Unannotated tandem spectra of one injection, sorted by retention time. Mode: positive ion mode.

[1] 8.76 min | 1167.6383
[693.336, 22]
[694.339, 13]
[977.477, 17]
[978.474, 18]
[1167.635, 1000]

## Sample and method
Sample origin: Alternaria
Mass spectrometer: Q Exactive
Sample: time: 3 weeks; material: fungal culture extract; extract: ethyl acetate; method: C18 reverse phase, positive ESI, Q Exactive
Data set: Chemical and Genetic Fungal Diversity
